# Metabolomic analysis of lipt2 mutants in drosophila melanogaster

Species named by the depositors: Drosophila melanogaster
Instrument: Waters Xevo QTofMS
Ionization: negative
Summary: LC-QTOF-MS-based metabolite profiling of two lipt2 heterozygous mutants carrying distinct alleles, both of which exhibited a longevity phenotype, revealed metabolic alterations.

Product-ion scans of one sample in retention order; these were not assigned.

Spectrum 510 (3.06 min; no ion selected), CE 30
"59.012","73"
"78.968","45"
"92.928","27"
"96.964","27"
"112.988","36"
"156.983","27"
"173.017","36"
"174.998","36"
"421.082","100"
"422.062","27"

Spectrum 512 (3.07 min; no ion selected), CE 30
"59.014","100"
"78.965","55"
"88.548","18"
"92.941","18"
"112.995","18"
"141.014","27"
"156.984","44"
"174.984","45"
"217.000","55"
"421.075","91"

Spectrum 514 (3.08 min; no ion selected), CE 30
"59.013","100"
"61.011","14"
"74.027","14"
"78.957","21"
"96.969","21"
"112.981","29"
"156.986","21"
"202.988","29"
"217.002","50"
"421.068","79"

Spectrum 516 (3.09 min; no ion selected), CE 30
"59.015","100"
"92.911","20"
"92.935","20"
"112.989","20"
"141.016","30"
"142.966","20"
"173.015","30"
"174.983","42"
"216.992","40"
"421.059","50"

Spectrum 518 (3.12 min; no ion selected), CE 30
"59.015","100"
"78.959","25"
"96.967","25"
"102.962","33"
"104.954","25"
"112.976","25"
"156.979","33"
"170.833","33"
"176.713","25"
"217.007","25"

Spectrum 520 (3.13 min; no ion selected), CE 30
"59.015","100"
"78.962","22"
"92.929","20"
"94.932","13"
"102.960","20"
"112.988","27"
"114.976","13"
"156.984","40"
"173.012","27"
"217.008","26"

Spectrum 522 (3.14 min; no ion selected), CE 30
"59.011","100"
"78.955","56"
"101.436","22"
"110.896","22"
"112.985","67"
"141.011","22"
"142.979","22"
"156.969","44"
"173.015","89"
"217.004","56"

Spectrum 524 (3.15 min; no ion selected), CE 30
"59.014","100"
"78.960","44"
"96.979","11"
"112.989","11"
"142.937","11"
"156.980","17"
"158.994","17"
"173.014","17"
"174.992","17"
"216.999","28"

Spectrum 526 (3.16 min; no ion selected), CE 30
"59.016","100"
"78.960","14"
"78.987","10"
"86.060","10"
"102.962","24"
"118.914","14"
"119.032","10"
"156.981","24"
"170.834","19"
"217.000","38"

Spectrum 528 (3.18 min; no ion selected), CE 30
"59.016","100"
"78.961","38"
"89.026","15"
"92.935","15"
"112.989","38"
"141.018","23"
"156.982","31"
"173.007","31"
"217.001","39"
"299.078","23"

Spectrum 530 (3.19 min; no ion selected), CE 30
"59.016","100"
"78.959","42"
"92.923","17"
"94.929","17"
"102.955","17"
"127.004","34"
"156.988","42"
"158.996","25"
"175.001","25"
"217.000","51"

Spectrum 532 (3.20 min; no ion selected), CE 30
"59.013","100"
"78.959","11"
"102.959","11"
"126.994","11"
"141.018","11"
"156.988","25"
"173.009","32"
"174.991","39"
"217.013","21"
"224.821","11"
